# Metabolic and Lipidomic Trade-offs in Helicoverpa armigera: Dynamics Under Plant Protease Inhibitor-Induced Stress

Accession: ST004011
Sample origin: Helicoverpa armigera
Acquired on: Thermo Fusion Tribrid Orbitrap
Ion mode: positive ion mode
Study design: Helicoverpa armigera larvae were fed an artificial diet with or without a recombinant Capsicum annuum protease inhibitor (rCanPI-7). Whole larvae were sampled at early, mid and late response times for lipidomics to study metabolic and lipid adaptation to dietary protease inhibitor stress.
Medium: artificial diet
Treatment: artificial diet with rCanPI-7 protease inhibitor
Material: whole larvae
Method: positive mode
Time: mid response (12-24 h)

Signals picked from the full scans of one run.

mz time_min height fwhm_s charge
544.334 5.02 1.6e5 20 -
450.352 5.02 1.6e5 15 1
642.491 5.02 1.2e5 16 1
698.516 5.02 7.6e4 16 1
626.458 5.02 6.0e4 18 -
770.492 5.02 5.7e4 18 -
435.316 5.02 5.6e4 9 -
669.428 5.02 5.3e4 16 1
550.383 5.05 1.1e6 15 1
387.308 5.05 8.9e5 13 1
443.274 5.05 4.1e5 13 1
422.345 5.05 3.8e5 13 1
288.920 5.05 3.2e5 107 -
405.318 5.05 2.5e5 13 1
584.469 5.05 2.2e5 92 1
380.313 5.05 2.0e5 11 1
256.262 5.05 1.8e5 13 -
424.277 5.05 1.7e5 9 1
424.894 5.05 8.0e4 109 -
651.417 5.05 7.0e4 18 -
653.433 5.05 6.4e4 16 1
566.885 5.05 5.8e4 65 -
590.446 5.05 5.7e4 18 -
492.264 5.05 5.6e4 7 -
694.485 5.05 5.0e4 20 -
683.406 5.05 4.6e4 15 -
373.230 5.05 4.3e4 15 -
572.365 5.08 3.2e5 15 1
542.318 5.08 1.2e5 20 -
647.446 5.08 1.2e5 18 1
829.537 5.08 1.0e5 36 -
483.271 5.08 9.3e4 13 1
639.462 5.08 5.9e4 24 -
719.516 5.08 5.7e4 20 -
402.295 5.08 5.2e4 9 -
339.152 5.08 4.9e4 13 -
356.907 5.08 4.4e4 60 -
811.526 5.11 2.0e5 31 -
832.505 5.11 9.5e4 24 1
667.412 5.11 7.4e4 20 1
450.376 5.11 6.2e4 16 -
650.436 5.11 5.8e4 16 1
850.515 5.11 5.6e4 24 -
326.303 5.14 7.8e5 15 1
372.345 5.14 5.4e5 16 1
348.285 5.14 1.5e5 13 1
661.424 5.14 1.3e5 22 1
643.414 5.14 7.7e4 18 1
484.302 5.14 7.4e4 15 1
381.167 5.14 6.5e4 25 -
673.525 5.14 6.0e4 104 -
394.326 5.14 4.9e4 18 -
378.332 5.14 4.7e4 18 -
747.561 5.14 4.7e4 131 -
516.296 5.14 4.5e4 11 -
540.443 5.17 2.6e5 36 1
562.323 5.17 1.4e5 11 1
269.224 5.17 4.5e4 16 -
614.337 5.20 3.6e5 11 1
356.350 5.20 2.2e5 16 1
504.303 5.20 1.7e5 16 1
526.284 5.20 1.2e5 18 1
682.325 5.20 9.1e4 13 1
337.271 5.20 8.5e4 20 -
594.272 5.20 5.8e4 15 -
563.262 5.20 5.3e4 16 1
454.386 5.23 5.9e5 20 1
617.341 5.23 3.7e5 11 1
623.423 5.23 5.5e4 9 -
496.417 5.26 3.1e5 31 1
624.443 5.26 1.1e5 11 1
386.360 5.26 9.8e4 16 -
669.355 5.26 8.2e4 13 1
524.349 5.26 6.7e4 11 -
423.272 5.26 4.7e4 120 -
428.313 5.29 1.3e5 16 1
790.584 5.29 7.7e4 149 -
357.313 5.29 4.4e4 16 -
676.450 5.33 7.2e4 20 1
411.301 5.36 6.4e5 15 1
586.421 5.36 1.2e5 15 1
472.433 5.36 9.8e4 15 1
416.371 5.36 7.7e4 16 -
978.622 5.36 4.3e4 42 -
579.319 5.39 2.7e5 15 1
452.391 5.39 2.5e5 27 1
335.253 5.39 2.0e5 20 1
374.360 5.39 1.2e5 24 -
358.329 5.39 6.0e4 20 -
585.401 5.39 5.6e4 13 -
565.310 5.42 1.2e5 24 1
472.396 5.42 1.1e5 20 1
508.336 5.42 7.7e4 24 1
395.240 5.42 5.5e4 24 -
370.402 5.42 4.4e4 11 -
419.274 5.48 2.1e5 13 1
408.365 5.48 1.6e5 18 1
391.339 5.48 9.1e4 18 1
435.248 5.48 6.6e4 7 -
492.881 5.48 6.1e4 60 -
666.364 5.48 5.8e4 7 -
791.587 5.48 4.7e4 98 -
399.392 5.48 4.4e4 11 -
643.288 5.51 7.1e4 9 -
565.943 5.51 4.8e4 11 -
278.891 5.51 4.7e4 200 -
634.872 5.51 4.6e4 56 -
314.303 5.51 4.5e4 18 -
354.334 5.54 3.8e5 20 1
376.316 5.54 3.4e5 20 1
442.386 5.54 2.8e5 20 1
621.306 5.54 2.4e5 15 1
455.310 5.54 2.0e5 13 1
638.333 5.54 6.6e4 13 1
450.354 5.54 5.1e4 15 -
683.539 5.57 5.9e5 15 1
336.324 5.57 2.2e5 16 1
450.389 5.57 1.4e5 15 -
369.237 5.57 1.3e5 16 1
505.203 5.57 7.6e4 16 -
364.339 5.57 4.9e4 26 -
473.192 5.57 4.3e4 16 -
331.282 5.60 3.2e5 16 1
483.221 5.60 2.5e5 16 1
415.234 5.60 2.2e5 26 1
745.509 5.60 1.6e5 11 1
551.208 5.60 1.1e5 16 -
622.464 5.60 8.3e4 75 1
284.868 5.60 5.8e4 141 -
686.569 5.60 5.3e4 9 -
593.474 5.63 1.0e5 37 -
262.886 5.63 5.0e4 73 -
468.365 5.66 9.1e4 16 1
490.347 5.66 7.3e4 20 -
771.524 5.66 6.9e4 11 -
681.479 5.66 4.3e4 182 -
313.271 5.69 1.1e6 18 1
295.261 5.69 6.6e5 13 1
263.235 5.69 4.9e5 15 1
394.329 5.69 4.6e5 18 1
709.554 5.69 4.3e5 13 1
281.245 5.69 2.4e5 16 1
299.256 5.69 1.9e5 16 1
746.558 5.69 1.1e5 146 -
735.570 5.69 8.7e4 11 -
804.599 5.69 4.7e4 119 -
425.338 5.72 2.1e5 13 1
373.307 5.72 1.6e5 15 1
546.411 5.72 1.1e5 9 -
341.303 5.72 1.0e5 16 -
245.225 5.72 8.9e4 28 -
386.324 5.72 7.9e4 20 -
355.261 5.72 7.6e4 13 -
330.298 5.72 7.0e4 35 -
358.329 5.72 6.6e4 11 -
411.323 5.72 5.2e4 11 -
327.229 5.72 4.8e4 11 -
381.276 5.72 4.5e4 9 -
437.356 5.72 4.3e4 7 -
289.214 5.72 4.3e4 11 -
225.147 5.75 2.3e5 13 1
419.328 5.75 1.2e5 13 1
716.547 5.75 1.1e5 135 1
485.357 5.75 1.0e5 15 1
668.505 5.75 8.6e4 13 -
515.369 5.75 8.4e4 13 1
554.438 5.75 8.2e4 13 1
409.344 5.75 7.2e4 11 -
343.261 5.75 6.5e4 15 -
354.298 5.75 6.4e4 18 -
357.276 5.75 6.4e4 13 -
369.276 5.75 5.0e4 11 -
275.199 5.75 4.7e4 31 -
303.230 5.75 4.5e4 17 -
497.359 5.75 4.4e4 15 -
532.372 5.75 4.1e4 9 -
445.364 5.78 1.9e5 15 1
319.188 5.78 1.8e5 18 1
834.580 5.78 1.0e5 35 1
543.329 5.78 7.2e4 22 -
353.339 5.78 4.4e4 28 -
559.333 5.81 2.6e5 17 1
467.276 5.81 2.4e5 18 1
723.548 5.81 2.0e5 28 1
538.382 5.81 9.8e4 15 -
542.401 5.81 6.4e4 17 -
347.313 5.81 5.7e4 51 -
591.140 5.81 5.2e4 35 -
553.325 5.84 3.5e5 17 1
421.251 5.84 3.3e5 22 1
559.407 5.84 2.6e5 17 1
489.258 5.84 1.8e5 17 1
745.530 5.84 1.7e5 17 1
416.311 5.84 1.1e5 18 -
717.538 5.84 7.7e4 9 -
643.415 5.84 7.4e4 17 -
375.284 5.84 4.8e4 13 -
572.365 5.84 4.2e4 13 -
629.435 5.87 1.1e6 31 1
645.430 5.87 9.3e5 22 1
546.350 5.87 3.0e5 15 1
395.253 5.87 1.3e5 18 -
834.521 5.87 1.1e5 33 1
441.250 5.87 1.1e5 24 -
661.404 5.87 8.2e4 20 1
719.515 5.87 7.7e4 13 -
806.549 5.87 7.2e4 49 1
743.555 5.87 6.7e4 9 -
854.547 5.87 6.6e4 31 -
1037.736 5.87 6.6e4 7 -
333.165 5.87 6.3e4 37 -
423.338 5.87 5.9e4 17 -
438.293 5.87 5.7e4 15 -
649.464 5.87 5.7e4 17 -
667.486 5.87 5.4e4 26 -
607.472 5.87 4.2e4 37 -
560.365 5.87 4.1e4 9 -
273.219 5.90 8.6e5 15 1
257.225 5.90 3.3e5 18 1
337.287 5.90 3.2e5 15 1
341.281 5.90 2.8e5 15 1
271.240 5.90 2.7e5 15 1
465.370 5.90 2.5e5 15 1
255.209 5.90 2.1e5 15 1
423.376 5.90 1.8e5 13 -
323.271 5.90 1.7e5 15 1
367.297 5.90 1.5e5 15 -
542.318 5.90 1.3e5 22 -
313.250 5.90 1.3e5 15 -
299.235 5.90 1.2e5 17 -
275.235 5.90 1.2e5 17 -
287.235 5.90 1.1e5 15 -
308.293 5.90 1.1e5 13 -
259.240 5.90 1.1e5 13 -
343.297 5.90 1.0e5 15 -
311.183 5.90 9.8e4 55 -
267.209 5.90 9.8e4 15 -
611.424 5.90 9.4e4 28 1
329.282 5.90 7.5e4 17 -
770.492 5.90 7.5e4 28 1
339.302 5.90 7.3e4 17 -
241.193 5.90 6.9e4 13 -
1189.968 5.90 6.6e4 18 3
335.271 5.90 6.3e4 13 -
359.292 5.90 5.8e4 22 -
227.178 5.90 5.8e4 13 -
581.331 5.90 5.3e4 7 -
253.193 5.90 5.2e4 13 -
509.236 5.90 5.1e4 29 -
489.354 5.90 5.0e4 35 -
278.217 5.90 4.9e4 35 -
381.313 5.90 4.1e4 18 -
483.380 5.93 8.5e5 15 1
325.287 5.93 4.0e5 15 1
1023.756 5.93 3.6e5 11 1
591.360 5.93 3.2e5 13 1
395.365 5.93 2.7e5 15 1
295.225 5.93 2.5e5 52 1
393.349 5.93 2.4e5 15 1
355.297 5.93 2.3e5 15 1
283.240 5.93 2.2e5 15 1
559.443 5.93 2.2e5 15 1
269.224 5.93 2.2e5 15 1
411.359 5.93 2.1e5 15 1
365.318 5.93 1.8e5 15 1
633.467 5.93 1.5e5 39 1
341.318 5.93 1.5e5 15 1
327.266 5.93 1.5e5 13 -
523.354 5.93 1.4e5 11 -
295.240 5.93 1.4e5 17 1
327.302 5.93 1.4e5 15 -
297.256 5.93 1.4e5 15 1
301.250 5.93 1.3e5 15 -
349.287 5.93 1.3e5 15 1
281.224 5.93 1.3e5 15 -
353.318 5.93 1.1e5 17 -
379.333 5.93 1.1e5 13 -
309.255 5.93 1.1e5 15 1
231.209 5.93 1.1e5 26 -
311.271 5.93 1.0e5 13 -
229.193 5.93 1.0e5 13 -
743.514 5.93 9.0e4 17 -
560.439 5.93 8.5e4 11 1
285.219 5.93 7.8e4 15 -
243.209 5.93 7.6e4 13 -
259.204 5.93 7.4e4 17 -
353.281 5.93 6.3e4 15 -
315.266 5.93 6.3e4 17 -
571.432 5.93 5.8e4 39 -
656.494 5.93 5.8e4 13 -
629.499 5.93 5.8e4 115 -
299.271 5.93 5.7e4 11 -
678.490 5.93 5.6e4 33 -
298.272 5.93 5.6e4 22 -
363.302 5.93 5.5e4 18 -
458.397 5.93 5.4e4 11 -
285.256 5.93 5.3e4 15 -
1195.643 5.93 4.9e4 11 -
786.523 5.93 4.7e4 39 -
271.204 5.93 4.6e4 13 -
623.449 5.93 4.2e4 11 -
466.326 5.96 8.2e5 13 1
447.266 5.96 3.9e5 15 1
488.308 5.96 2.1e5 13 -
589.442 5.96 1.7e5 42 -
651.417 5.96 1.5e5 33 1
417.306 5.96 1.3e5 15 -
544.334 5.96 9.0e4 24 -
510.290 5.96 7.8e4 11 -
455.166 5.96 7.6e4 22 -
367.354 5.96 7.1e4 15 -
647.446 5.96 6.2e4 15 -
261.219 5.96 6.1e4 22 -
848.560 5.96 5.4e4 48 -
359.328 5.96 4.7e4 13 -
776.568 5.96 4.7e4 157 -
441.352 5.96 4.2e4 11 -
544.360 5.99 6.4e5 17 1
549.315 5.99 2.0e5 15 1
832.565 5.99 1.7e5 51 1
667.412 5.99 1.4e5 28 1
395.324 5.99 9.9e4 17 -
760.573 5.99 8.2e4 130 -
534.412 5.99 6.7e4 13 -
829.536 5.99 6.5e4 48 -
921.483 5.99 6.0e4 24 1
417.333 5.99 5.9e4 26 -
571.371 5.99 5.8e4 15 -
611.485 5.99 5.2e4 35 -
523.154 5.99 5.0e4 31 -
615.383 5.99 4.4e4 7 -
527.333 6.03 4.4e5 20 1
685.511 6.03 1.5e5 24 1
607.453 6.03 1.3e5 40 1
423.346 6.03 9.4e4 17 -
606.469 6.03 7.3e4 42 -
725.504 6.03 6.4e4 22 -
579.423 6.03 4.7e4 15 -
489.813 6.03 4.1e4 71 -
562.479 6.06 4.5e5 13 1
532.433 6.06 1.0e5 24 1
705.537 6.06 9.4e4 17 -
490.324 6.06 6.6e4 11 -
590.446 6.06 6.5e4 42 -
538.427 6.06 5.2e4 9 -
696.521 6.06 5.2e4 15 -
408.306 6.09 8.4e5 17 1
468.342 6.09 3.0e5 17 1
626.497 6.09 2.6e5 28 1
701.506 6.09 1.3e5 18 1
424.279 6.09 1.3e5 15 1
1008.653 6.09 1.2e5 13 1
430.361 6.09 1.0e5 15 1
1030.635 6.09 8.6e4 11 1
266.171 6.09 7.4e4 15 -
362.300 6.09 6.6e4 15 -
609.469 6.09 6.2e4 40 -
645.409 6.09 6.1e4 35 -
1184.970 6.09 5.7e4 20 3
250.176 6.09 5.1e4 15 -
730.484 6.12 1.5e5 11 1
672.521 6.12 1.4e5 131 -
557.410 6.12 5.8e4 13 2
492.342 6.12 5.8e4 13 -
270.241 6.12 4.4e4 19 -
510.388 6.15 9.1e4 13 1
342.298 6.15 5.0e4 13 -
735.440 6.15 4.6e4 13 1
414.301 6.15 4.1e4 15 -
631.452 6.18 2.2e5 37 1
538.383 6.18 1.5e5 15 1
668.505 6.18 1.1e5 24 -
535.397 6.18 5.6e4 9 2
494.402 6.18 5.5e4 11 -
613.440 6.21 2.5e5 46 -
721.532 6.21 1.8e5 37 1
652.510 6.21 1.7e5 22 1
635.422 6.21 6.5e4 39 1
395.349 6.21 4.9e4 15 -
386.397 6.21 4.3e4 13 -
790.555 6.24 1.3e5 24 1
682.521 6.24 1.1e5 26 1
628.511 6.24 7.9e4 33 1
575.464 6.24 6.3e4 35 -
656.507 6.24 5.6e4 24 1
615.457 6.24 5.1e4 30 1
450.376 6.24 4.8e4 13 -
661.461 6.27 5.7e4 33 1
491.370 6.27 5.6e4 17 -
651.490 6.27 5.3e4 37 1
836.536 6.30 3.0e5 28 1
409.412 6.30 2.0e5 22 1
635.483 6.30 6.1e4 17 -
372.345 6.33 1.5e5 15 1
394.326 6.33 1.0e5 15 -
411.305 6.33 6.3e4 15 -
398.433 6.33 4.4e4 11 -
310.308 6.37 7.6e4 13 -
546.412 6.37 5.7e4 11 -
442.422 6.37 4.9e4 26 1
